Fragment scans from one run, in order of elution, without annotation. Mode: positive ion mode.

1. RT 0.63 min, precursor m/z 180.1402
{84.0861(100); 91.0594(70); 136.0793(61); 119.0544(54); 95.0538(38); 123.0492(37); 86.1015(31); 72.0863(26); 130.0897(24); 156.9809(16); 107.0535(16); 112.0927(11); 174.9886(10); 85.0900(10); 105.0512(10); 136.9359(10); 150.0589(10); 70.0722(7); 133.0595(7); 176.9834(7); 147.0459(7); 134.0991(6)}

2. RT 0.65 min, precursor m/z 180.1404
{84.0863(100); 91.0594(90); 119.0529(63); 95.0551(47); 123.0488(39); 136.0806(39); 130.0907(37); 86.1009(20); 147.0487(11); 107.0534(11); 72.0854(11); 105.0499(10); 174.9887(10); 150.0578(10); 70.0716(9); 138.9704(9); 162.0968(8); 154.9456(8); 85.0893(8); 133.0565(7); 176.9848(6); 147.1156(6)}

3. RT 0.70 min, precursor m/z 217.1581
{72.0863(100); 84.0861(64); 211.0210(23); 130.0909(22); 70.0716(20); 116.0755(20); 86.1024(16); 129.1065(15); 193.0074(11); 137.0517(10); 110.0761(9); 125.0764(8); 174.9921(8); 202.1007(8); 189.0094(7); 154.9470(7); 73.0898(7); 128.9894(6); 91.0602(6); 144.1043(5); 130.0710(5); 149.1114(5)}

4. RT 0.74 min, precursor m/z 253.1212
{137.0502(100); 136.0787(27); 120.0853(26); 234.9538(19); 84.0863(13); 165.0583(9); 163.0547(8); 123.0474(8); 118.0702(7); 129.1060(7); 216.9448(6); 130.0898(6); 86.1025(5); 149.0745(5); 161.0753(5); 119.0532(5); 103.0585(4); 138.0541(4); 84.0486(4); 193.0675(4); 147.1163(3); 91.0608(3)}

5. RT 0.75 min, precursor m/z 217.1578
{72.0873(100); 84.0860(54); 86.1014(44); 116.0747(42); 70.0714(19); 147.1173(15); 132.1057(11); 110.0754(8); 136.0813(8); 130.0898(8); 98.9819(7); 202.0966(6); 211.0170(6); 121.0822(6); 189.0112(6); 91.0590(6); 175.1175(5); 136.9350(5); 120.0857(5); 193.0051(5); 84.9672(5); 112.0784(5)}

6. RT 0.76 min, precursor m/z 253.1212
{137.0500(100); 120.0855(40); 234.9547(22); 136.0784(17); 123.0479(9); 165.0577(8); 130.0881(8); 84.0857(8); 110.0757(7); 193.0655(6); 182.0860(6); 216.9432(6); 138.0515(6); 195.1167(6); 149.0738(6); 236.9495(5); 161.0746(5); 129.1061(5); 147.1167(4); 198.9333(4); 86.1011(4); 70.0707(3)}

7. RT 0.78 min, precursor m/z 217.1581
{72.0870(100); 84.0863(71); 116.0750(62); 86.1012(42); 130.0927(18); 120.0846(16); 70.0712(15); 110.0744(10); 147.1150(9); 129.1059(8); 174.9940(7); 119.0547(6); 136.0813(6); 158.9316(6); 211.0164(6); 164.9881(6); 175.1198(6); 128.1139(6); 149.0155(6); 193.0062(6); 202.0901(6); 85.0683(5)}

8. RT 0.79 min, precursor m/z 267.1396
{137.0501(100); 120.0851(76); 152.0617(29); 136.0653(17); 120.0487(13); 84.0854(11); 130.0898(10); 103.0590(8); 98.9807(8); 121.0878(7); 147.1165(7); 129.1072(7); 84.0498(6); 110.0757(6); 86.1015(5); 122.0764(5); 135.0343(5); 123.0489(5); 110.0392(4); 183.1196(4); 93.0741(4); 91.0596(4)}

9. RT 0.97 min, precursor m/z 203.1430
{86.1017(100); 132.1056(36); 174.9878(16); 84.0875(12); 184.9719(12); 120.0850(12); 156.9775(9); 110.0740(9); 70.0709(7); 130.0710(7); 103.0593(7); 130.0915(6); 72.0878(5); 176.9848(5); 132.0806(5); 91.0584(4)}

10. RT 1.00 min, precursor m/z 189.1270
{86.1020(100); 84.0867(37); 132.1064(15); 130.0904(10)}

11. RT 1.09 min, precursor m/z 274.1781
{234.9550(100); 86.1024(42); 252.9653(29); 216.9458(25); 198.9347(19); 84.0861(17); 157.1362(16); 130.0908(15); 247.0193(9); 136.0807(8); 120.0853(7); 116.0761(6); 229.0045(6); 132.1066(6); 147.1186(6); 84.0484(6); 129.1087(5); 192.9794(5); 253.9629(5); 159.0294(5); 70.0714(5); 248.9476(5)}

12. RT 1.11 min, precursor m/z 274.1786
{234.9548(100); 86.1012(37); 157.1379(25); 252.9656(25); 216.9430(18); 84.0869(15); 247.0155(14); 130.0907(12); 198.9340(9); 129.1073(8); 110.0769(7); 175.1217(7); 84.0489(6); 235.9507(5); 167.0029(5); 218.9644(4); 236.9601(4); 91.0598(4); 147.1151(4); 217.9462(4); 107.0521(3); 159.0371(3)}

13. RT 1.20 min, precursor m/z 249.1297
{137.0498(100); 234.9546(47); 116.0760(15); 84.0866(14); 86.1010(13); 110.0745(13); 162.0583(7); 136.0802(7); 216.9438(7); 72.0856(6); 147.1171(6); 120.0881(6); 199.1122(6); 129.1059(6); 231.1122(6); 190.1293(5); 136.0619(5); 84.9680(5)}

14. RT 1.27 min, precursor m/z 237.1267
{120.0850(100); 234.9549(73); 103.0578(20); 84.0861(17); 216.9446(13); 203.9441(8); 121.0890(8); 198.9314(7); 169.9358(7); 129.1060(6); 107.0545(5); 156.0830(5); 130.0922(4); 144.0849(4); 146.0651(4); 201.9232(4); 168.9794(4); 174.9884(4); 213.9222(3); 110.0787(3); 104.0629(3); 118.0684(3)}

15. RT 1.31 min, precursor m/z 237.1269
{234.9550(100); 120.0852(99); 216.9457(24); 103.0590(19); 203.9437(17); 84.0852(16); 198.9314(14); 121.0889(10); 169.9366(9); 86.1021(8); 184.9740(7); 107.0537(6); 186.9393(6); 130.0668(6); 201.9237(5); 130.0877(5); 183.9138(4); 174.9926(4); 204.9342(4); 129.1036(4)}

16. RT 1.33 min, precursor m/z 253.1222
{234.9545(100); 120.0854(30); 216.9444(26); 137.0498(11); 198.9343(9); 235.9560(8); 84.0860(7); 166.0895(6); 236.9522(6); 174.9913(4); 147.1176(4); 110.0750(4); 159.0352(4); 129.1062(4); 103.0596(3); 130.0890(3); 121.0875(3); 132.0846(3); 158.9314(3); 179.0636(3); 86.1029(3); 161.0528(3)}

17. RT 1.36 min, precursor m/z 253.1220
{234.9548(100); 120.0855(31); 216.9457(18); 198.9358(11); 236.9525(9); 84.0871(9); 235.9530(9); 86.1011(7); 110.0755(6); 161.0525(5); 137.0510(4); 158.9340(4); 130.0933(3); 136.0726(3); 159.0355(3); 166.0891(3); 103.0596(3); 217.9464(3); 84.9638(3); 230.9356(3); 159.1206(3); 174.9900(3)}

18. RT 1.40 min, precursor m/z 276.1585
{234.9549(100); 252.9665(26); 216.9446(20); 136.0790(13); 86.1017(11); 198.9339(11); 236.9520(11); 235.9559(10); 91.0600(8); 84.0857(7); 132.1053(6); 129.1074(5); 213.9247(5); 120.0862(5); 130.0692(4); 110.0748(3); 130.0912(3); 107.0542(3); 119.0522(3); 253.9655(3); 257.9690(3); 143.1212(3)}

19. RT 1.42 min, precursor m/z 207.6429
{162.0591(100); 174.9887(80); 144.0493(66); 156.9787(36); 148.0435(16); 70.0721(16); 163.0630(15); 184.9738(15); 84.0865(15); 138.9643(14); 107.0533(11); 158.9932(11); 116.0549(11); 86.1019(10); 146.0645(10); 134.0658(9); 110.0745(8); 122.9760(8); 170.9675(7); 175.9866(7); 155.0842(7); 120.9571(7)}

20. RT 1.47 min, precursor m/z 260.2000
{234.9538(100); 84.0873(29); 252.9650(25); 86.1030(24); 130.0905(22); 216.9437(21); 120.0851(20); 198.9329(18); 129.1060(17); 236.9490(16); 159.0956(13); 248.9421(13); 254.9601(12); 144.0838(11); 121.0709(9); 110.0784(8); 147.1164(8); 132.1055(7); 244.9391(7); 196.1736(7); 101.0746(7); 194.9105(7)}

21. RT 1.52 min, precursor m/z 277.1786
{234.9544(100); 136.0797(32); 252.9655(29); 100.0798(19); 216.9462(16); 118.0903(15); 235.9558(11); 91.0589(10); 116.0762(9); 198.9322(8); 120.0845(7); 84.0854(7); 110.0770(5); 86.1008(5); 236.9553(5); 186.9394(5); 257.9724(5); 119.0530(4); 168.9310(4); 129.1084(4); 201.9237(4); 130.0914(4)}

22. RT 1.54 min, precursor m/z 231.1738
{86.1016(100); 84.0867(18); 181.0409(13); 163.0330(13); 129.1066(11); 145.0221(10); 70.0711(9); 130.0903(8); 103.0592(8); 120.0846(8); 191.9454(7); 72.0854(6); 176.9386(6); 127.0117(5); 146.0924(5); 212.9242(5); 69.0757(5)}

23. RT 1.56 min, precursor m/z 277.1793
{234.9547(100); 100.0801(36); 118.0899(35); 136.0799(34); 252.9670(22); 216.9448(15); 235.9574(12); 119.0534(10); 198.9326(10); 236.9518(8); 204.9474(8); 120.0861(7); 84.0854(7); 82.0709(7); 248.9405(6); 110.0759(6); 129.1069(6); 86.1014(6); 91.0602(6); 70.0715(6); 128.0738(5); 169.9357(5)}

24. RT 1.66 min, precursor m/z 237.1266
{120.0856(100); 234.9552(91); 198.9353(15); 216.9421(13); 203.9408(10); 103.0586(9); 110.0756(9); 84.0853(9); 184.9702(7); 166.0892(7); 169.9366(7); 130.0907(6); 121.0897(5); 131.0523(5); 149.0638(4); 186.9397(4); 212.9655(4); 168.9280(4); 185.9282(4); 180.9231(3); 200.9271(3); 183.9128(3)}

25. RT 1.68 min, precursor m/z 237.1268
{120.0852(100); 234.9540(69); 216.9456(14); 166.0896(12); 198.9317(9); 121.0903(7); 84.0856(6); 130.0883(5); 103.0589(5); 203.9412(5); 147.1181(5); 168.9281(4); 208.9280(4); 169.9321(4); 204.9480(3); 174.9927(3); 185.9341(3); 99.0970(3); 200.9311(3); 124.9955(3); 149.0643(3); 201.9208(3)}

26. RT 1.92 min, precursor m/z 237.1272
{234.9547(100); 120.0856(28); 216.9425(22); 198.9327(17); 185.9315(11); 84.0863(9); 186.9391(9); 110.0760(9); 203.9430(9); 86.1016(7); 231.0219(6); 130.0894(5); 91.0613(5); 187.0308(5); 169.9343(5); 151.0104(4); 130.0713(4); 201.9266(4); 235.1455(4); 119.0521(4); 200.9292(4); 184.9727(4)}

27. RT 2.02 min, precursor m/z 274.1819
{234.9553(100); 252.9643(22); 216.9462(15); 198.9337(13); 132.1068(10); 84.0865(8); 115.0886(8); 184.9933(6); 166.9847(6); 175.1216(5); 235.9546(5); 129.1075(5); 70.0705(5); 86.1004(4); 136.0805(3); 149.0645(3); 130.0880(3); 236.9544(3); 126.0254(3); 121.0709(2); 206.0526(2); 121.0308(2)}

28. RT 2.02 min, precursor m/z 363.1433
{304.0965(100); 278.1166(50); 260.1051(34); 305.0985(11); 86.0393(10); 150.0602(10); 86.1022(10); 232.1086(9); 337.2068(9); 140.0749(9); 120.0865(8); 72.0863(8); 84.0862(8); 110.0756(7); 205.1001(7); 338.9117(7); 159.0990(6); 112.0739(5); 261.1110(5); 231.0227(5); 148.0434(5); 276.1027(5)}

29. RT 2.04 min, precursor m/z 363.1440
{304.0955(100); 278.1160(53); 260.1051(42); 86.1032(19); 305.1021(17); 86.0400(14); 120.0869(14); 261.1086(14); 140.0756(13); 276.0984(12); 279.1163(9); 84.0854(9); 129.1058(9); 150.0619(9); 337.2092(9); 185.1696(8); 111.0611(7); 120.0486(7); 132.1088(7); 167.1118(7); 110.0771(7); 338.9120(6)}

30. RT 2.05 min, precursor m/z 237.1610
{234.9549(100); 216.9437(25); 198.9328(12); 183.9147(11); 86.1019(11); 120.0854(10); 84.0854(9); 203.9412(8); 185.9315(7); 130.0917(6); 186.9400(6); 213.9243(5); 204.9485(5); 98.9798(5); 231.0243(4); 129.1068(4); 110.0766(4); 169.9401(4); 201.9274(4); 84.0504(4); 147.1189(4); 167.9239(4)}

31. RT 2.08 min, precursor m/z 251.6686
{234.9543(100); 198.9347(16); 216.9440(15); 235.9550(9); 84.0871(7); 130.0900(6); 120.0822(6); 129.1068(6); 86.1021(5); 174.9908(5); 110.0739(4); 162.0637(4); 199.9330(4); 230.9379(4); 200.9491(3); 147.1172(3); 236.9562(3); 156.9761(3); 153.0463(3)}

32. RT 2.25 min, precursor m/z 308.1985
{308.1989(100); 137.1113(91); 264.2114(59); 266.1903(40); 129.1063(32); 221.1683(29); 110.0756(24); 86.1023(22); 84.0863(20); 120.0844(18); 136.0799(15); 147.1160(14); 130.0909(14); 84.0492(12); 100.0799(12); 264.9088(11); 220.1837(11); 72.0872(11); 262.1967(10); 107.0538(8); 222.1700(8); 218.1538(7)}

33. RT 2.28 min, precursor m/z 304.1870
{100.0803(100); 86.1014(57); 145.1014(44); 263.9080(32); 146.0853(28); 132.1054(26); 125.0643(22); 84.0874(20); 129.1059(18); 85.0343(18); 74.0654(17); 203.1418(16); 185.1698(16); 120.0847(14); 130.0925(14); 101.0763(13); 233.1531(13); 72.0870(12); 110.0760(12); 102.0969(11); 147.1172(10); 173.0957(8)}

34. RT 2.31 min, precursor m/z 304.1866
{100.0805(100); 86.1017(53); 145.1014(52); 84.0853(24); 146.0849(23); 74.0658(23); 110.0751(22); 125.0642(21); 132.1043(21); 263.9081(20); 85.0333(19); 120.0849(18); 129.1063(17); 72.0865(15); 130.0914(14); 84.0496(14); 101.0759(14); 173.0944(13); 169.1381(12); 136.0801(12); 227.0962(12); 203.1444(12)}

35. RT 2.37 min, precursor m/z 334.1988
{130.0906(100); 86.1018(39); 102.0596(37); 175.1122(31); 173.0967(30); 132.1070(30); 84.0501(23); 107.0548(21); 157.1013(18); 155.0862(17); 243.1361(15); 233.1526(13); 74.0652(13); 197.1318(12); 110.0752(11); 129.1048(11); 291.0146(11); 112.0792(11); 185.1683(10); 136.0806(9); 203.1054(8); 120.0851(8)}

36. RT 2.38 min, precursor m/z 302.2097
{86.1015(100); 125.0645(54); 100.0803(53); 85.0340(35); 145.1022(32); 84.0869(26); 110.0767(20); 129.1058(18); 130.0904(17); 187.1116(17); 136.0802(16); 120.0855(15); 70.0709(15); 227.0964(14); 84.0500(12); 146.0857(12); 72.0865(11); 230.9350(11); 97.0702(10); 132.1054(10); 116.0759(10); 144.1031(9)}

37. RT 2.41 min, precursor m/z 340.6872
{136.0802(100); 129.1060(32); 130.0916(22); 84.0848(22); 86.1024(16); 120.0856(15); 204.1373(15); 147.1166(14); 119.0547(14); 110.0759(11); 91.0596(11); 165.0582(7); 275.1722(7); 102.0595(7); 157.0995(7); 137.0826(7); 173.0958(7); 116.0774(6); 70.0708(6); 155.0885(6); 201.0482(6); 187.1094(5)}

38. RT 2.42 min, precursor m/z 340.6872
{136.0796(100); 129.1068(41); 204.1391(23); 130.0911(21); 84.0858(20); 120.0848(17); 147.1161(15); 110.0746(15); 137.0829(12); 275.1718(10); 245.0373(10); 173.0947(9); 119.0529(9); 91.0598(9); 155.0864(8); 86.1020(7); 239.1407(7); 183.0368(7); 187.1096(7); 72.0862(7); 102.0593(7); 186.1250(6)}

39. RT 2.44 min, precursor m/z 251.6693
{234.9541(100); 84.0865(47); 130.0917(35); 86.1021(31); 129.1070(30); 110.0755(23); 107.0541(23); 198.9336(19); 147.1175(17); 136.0798(13); 216.9453(11); 103.0597(9); 120.0837(8); 217.9463(8); 183.0349(8); 162.0592(7); 175.1248(7); 147.0149(6); 236.9530(6); 70.0704(6); 84.0488(6); 111.0583(6)}

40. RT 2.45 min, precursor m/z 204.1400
{120.0849(100); 103.0587(54); 84.0860(35); 130.0905(20); 174.9880(15); 86.1014(14); 118.0696(12); 91.0600(12); 105.0493(12); 107.0530(10); 121.0888(9); 144.0871(8); 146.0660(8); 147.1196(7); 129.1053(6); 77.0441(5); 132.0480(5); 178.0523(4); 156.9772(4); 93.0760(4); 184.9727(4); 188.0735(4)}

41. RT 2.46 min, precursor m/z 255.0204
{234.9544(100); 130.0909(27); 107.0539(23); 252.9633(22); 84.0850(19); 147.1165(18); 86.1012(17); 70.0707(17); 129.1059(14); 198.9355(14); 216.9439(12); 110.0768(11); 136.0802(10); 235.9544(9); 120.0860(9); 244.1699(9); 72.0862(9); 245.0344(9); 91.0583(8); 162.0588(8); 156.0811(7); 236.9517(7)}

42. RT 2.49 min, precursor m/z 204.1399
{120.0850(100); 103.0589(52); 84.0862(42); 130.0897(19); 86.1016(13); 105.0505(10); 146.0662(9); 147.1166(8); 91.0595(7); 174.9897(6); 118.0694(5); 121.0881(4); 77.0462(4); 95.0532(4); 184.9701(4); 144.0829(4); 143.0777(4); 117.0598(4); 132.0844(3); 107.0551(3); 115.0573(2); 119.0744(2)}

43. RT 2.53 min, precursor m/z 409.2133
{136.0801(100); 147.1179(72); 120.0860(62); 129.1070(61); 130.0908(60); 84.0867(47); 86.1024(44); 159.0806(39); 201.1292(32); 288.0849(32); 173.0603(30); 183.1184(27); 260.1987(25); 231.0629(25); 129.0696(22); 143.1220(18); 317.2195(18); 388.2587(17); 244.0967(16); 185.0588(16); 302.1014(15); 102.0587(15)}

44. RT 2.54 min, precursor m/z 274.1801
{234.9542(100); 173.1326(61); 86.1013(34); 129.1069(28); 84.0862(27); 147.1178(27); 130.0917(25); 252.9650(24); 136.0799(22); 110.0761(21); 128.1115(19); 159.0956(18); 216.9451(16); 72.0860(15); 120.0854(15); 170.0649(15); 132.0845(12); 184.0799(12); 70.0704(11); 198.9327(10); 220.1748(9); 238.1826(9)}

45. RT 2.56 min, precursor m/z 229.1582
{116.0756(100); 86.1016(69); 84.0858(56); 72.0871(45); 130.0910(37); 70.0705(34); 110.0759(28); 210.0788(19); 147.1169(11); 162.0591(11); 120.0862(10); 152.0866(9); 85.0907(9); 174.9914(8); 132.0856(7); 117.0781(7); 122.0632(6); 129.1059(6); 119.0902(6); 187.1473(6); 136.0809(6); 69.0758(6)}

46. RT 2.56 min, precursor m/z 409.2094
{136.0797(100); 147.1177(70); 129.1060(54); 120.0857(44); 130.0908(39); 84.0851(31); 162.0586(29); 86.1010(25); 173.0581(24); 129.0697(23); 288.0874(20); 182.0858(19); 110.0767(19); 317.2184(18); 187.0744(17); 101.0754(17); 127.0543(17); 231.0628(17); 143.1214(16); 260.2000(15); 159.0813(15); 388.2559(15)}

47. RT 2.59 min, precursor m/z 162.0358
{116.0541(100); 144.0492(72); 89.0438(41); 134.0646(39); 117.0597(13); 107.0543(12); 145.0539(11); 106.0701(7); 133.0571(7); 105.0503(6); 91.0590(6); 128.0290(5); 146.0639(5); 148.0437(4); 117.0401(4); 95.0541(4); 79.0601(3); 135.0663(3); 148.0127(2); 90.0474(2); 119.0247(2); 154.0446(2)}

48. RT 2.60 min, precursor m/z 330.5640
{162.0593(100); 282.0319(39); 264.0214(17); 238.0421(13); 256.0521(13); 163.0627(9); 220.0315(9); 202.0215(8); 210.0475(8); 246.0108(7); 254.0369(7); 208.0646(5); 228.0581(5); 300.0419(5); 134.0643(4); 192.0370(4); 144.0485(4); 190.0536(4); 283.0354(4); 236.0274(3); 174.0271(2)}

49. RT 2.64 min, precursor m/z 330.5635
{162.0592(100); 282.0314(38); 264.0212(17); 238.0417(14); 256.0522(13); 163.0625(10); 220.0316(9); 210.0475(8); 202.0214(7); 246.0108(7); 254.0358(7); 300.0412(6); 228.0584(6); 208.0651(6); 190.0534(6); 144.0490(5); 192.0369(5); 134.0641(4); 236.0284(4); 283.0348(4); 174.0271(2)}

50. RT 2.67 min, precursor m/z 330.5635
{162.0591(100); 282.0314(39); 264.0211(19); 256.0525(15); 238.0419(13); 163.0622(10); 220.0314(10); 210.0471(9); 202.0213(7); 254.0371(7); 246.0106(6); 228.0577(6); 300.0419(6); 190.0530(5); 144.0485(5); 192.0365(4); 208.0642(4); 134.0644(4); 283.0346(4); 236.0278(3); 148.0432(2)}

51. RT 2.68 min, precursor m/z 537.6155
{162.0590(100); 453.0627(66); 208.0639(54); 282.0314(48); 190.0536(33); 471.0721(21); 264.0210(20); 454.0658(17); 163.0626(12); 300.0412(8); 246.0109(7); 283.0345(7); 209.0670(7); 472.0758(5); 236.0428(5); 191.0571(4); 455.0664(3); 265.0244(2); 256.0519(2)}

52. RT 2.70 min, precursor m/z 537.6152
{162.0590(100); 453.0623(64); 208.0640(56); 282.0312(49); 190.0537(33); 471.0720(21); 264.0207(18); 454.0662(17); 163.0618(11); 300.0422(8); 246.0102(8); 209.0673(8); 472.0759(6); 283.0343(6); 236.0430(5); 191.0573(4); 265.0239(3); 455.0707(3); 129.1063(2); 256.0517(2); 187.1470(2)}

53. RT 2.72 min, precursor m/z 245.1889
{162.0588(100); 238.0408(22); 86.1016(18); 210.0467(18); 144.0488(17); 220.0317(14); 228.0577(13); 202.0216(10); 134.0640(10); 192.0361(9); 236.0259(9); 116.0543(8); 174.0257(6); 163.0631(5); 218.0155(5); 208.0320(5); 148.0431(3); 226.0416(3); 190.0207(3); 136.0796(3); 120.0849(2); 184.0092(2)}

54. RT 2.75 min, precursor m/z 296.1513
{120.0854(100); 175.1229(31); 252.0485(27); 162.0588(27); 272.1742(26); 136.0792(16); 208.0572(15); 177.1049(13); 224.0508(11); 237.1271(11); 86.1018(11); 121.0886(11); 70.0708(10); 234.0357(9); 110.0761(8); 130.0915(8); 206.1202(8); 107.0539(8); 84.0866(7); 129.1067(7); 226.0472(7); 255.1499(6)}

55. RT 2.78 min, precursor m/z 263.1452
{120.0857(100); 84.0858(33); 86.1015(25); 104.0580(22); 110.0757(21); 136.0798(19); 170.0616(17); 91.0594(17); 72.0861(16); 238.0425(13); 130.0917(12); 129.1068(11); 141.1064(11); 103.0581(11); 169.1370(10); 188.0739(9); 70.0715(8); 119.0540(8); 256.0530(7); 162.0600(7); 220.0328(7); 228.0584(7)}

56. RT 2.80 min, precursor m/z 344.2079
{86.1018(100); 262.1434(60); 129.1067(46); 147.1172(42); 130.0907(40); 84.0867(34); 141.1070(32); 186.1278(28); 169.1017(22); 72.0873(20); 152.0748(20); 110.0755(19); 199.1862(18); 127.0906(17); 162.0587(15); 300.0150(14); 155.1222(13); 185.1681(13); 328.0099(13); 136.0800(12); 173.1319(11); 226.1220(11)}

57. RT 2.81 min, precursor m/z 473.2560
{201.1268(100); 86.1017(51); 147.1168(51); 136.0799(40); 129.1059(40); 265.1562(35); 305.1852(33); 162.0589(32); 130.0894(31); 72.0867(29); 183.1162(28); 229.1576(26); 229.1214(25); 101.0765(23); 185.1679(21); 84.0855(21); 204.1370(20); 260.2014(20); 213.1618(20); 199.1849(18); 187.1114(18); 120.0846(16)}

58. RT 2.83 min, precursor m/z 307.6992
{86.1017(100); 244.1690(75); 130.0908(67); 147.1165(67); 301.1900(63); 187.1478(60); 84.0859(60); 175.1224(60); 272.1736(58); 127.0909(55); 129.1070(51); 70.0710(50); 110.0754(38); 72.0868(35); 120.0849(31); 155.0859(28); 253.1668(27); 305.1580(22); 162.0582(21); 84.0490(21); 158.0979(18); 173.1316(17)}

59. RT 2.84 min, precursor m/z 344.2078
{86.1023(100); 129.1068(57); 130.0900(54); 173.1311(52); 84.0860(50); 141.1064(45); 169.1004(38); 147.1159(35); 262.1417(33); 110.0753(31); 136.0789(29); 169.1368(29); 186.1267(26); 72.0858(25); 127.0899(22); 152.0742(20); 218.1528(20); 162.0593(18); 70.0705(17); 201.1274(17); 120.0841(17); 200.1407(16)}

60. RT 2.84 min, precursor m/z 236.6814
{86.1011(100); 84.0858(91); 130.0902(55); 147.1170(36); 234.9532(22); 162.0605(21); 120.0844(20); 110.0753(20); 129.1056(17); 72.0863(15); 121.0702(10); 70.0720(9); 131.0946(9); 103.0603(8); 216.9447(8); 144.0497(8); 204.0190(7); 210.0473(7); 132.0854(7); 93.0496(7); 220.0333(6); 85.0898(6)}

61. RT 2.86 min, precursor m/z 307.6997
{86.1014(100); 175.1236(74); 129.1065(69); 147.1174(67); 127.0916(63); 120.0845(58); 110.0763(57); 84.0859(56); 187.1472(55); 70.0711(52); 244.1684(44); 130.0926(42); 136.0798(40); 301.1903(37); 272.1726(36); 305.1615(29); 204.1368(26); 72.0865(26); 155.0857(24); 84.0501(24); 264.2079(22); 185.1080(21)}

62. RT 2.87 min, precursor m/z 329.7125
{120.0850(100); 136.0799(19); 86.1014(19); 147.1172(10); 110.0756(10); 129.1059(10); 103.0591(9); 121.0886(9); 116.0755(8); 72.0866(8); 84.0859(8); 130.0904(7); 173.1312(6); 123.0480(6); 165.0588(5); 70.0720(5); 162.0587(5); 243.1390(5); 187.1491(5); 215.1429(5); 84.0493(4); 282.0305(4)}

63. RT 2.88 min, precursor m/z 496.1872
{166.0906(100); 253.1215(67); 120.0854(52); 126.0412(36); 207.1162(26); 151.0543(26); 136.0797(17); 254.1250(13); 167.0927(13); 238.0863(13); 286.0875(11); 451.1656(10); 171.0631(10); 496.1863(10); 478.1783(10); 154.0361(10); 313.0990(10); 123.0599(9); 199.0558(8); 193.0636(8); 86.1019(8); 258.0922(7)}

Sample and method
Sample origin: Mus musculus
MS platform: impact
Study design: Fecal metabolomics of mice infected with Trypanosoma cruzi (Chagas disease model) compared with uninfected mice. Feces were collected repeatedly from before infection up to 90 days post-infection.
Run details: extract: 50% methanol; health: Chagas disease (infected); treatment: Trypanosoma cruzi infection (CL+Luc); infection phase: post; latitude and longitude as deposited: 32.84 N, 117.26 W; method: LC-MS C18 positive ESI, maXis Impact; time: day 64 post-infection; material: feces
MassIVE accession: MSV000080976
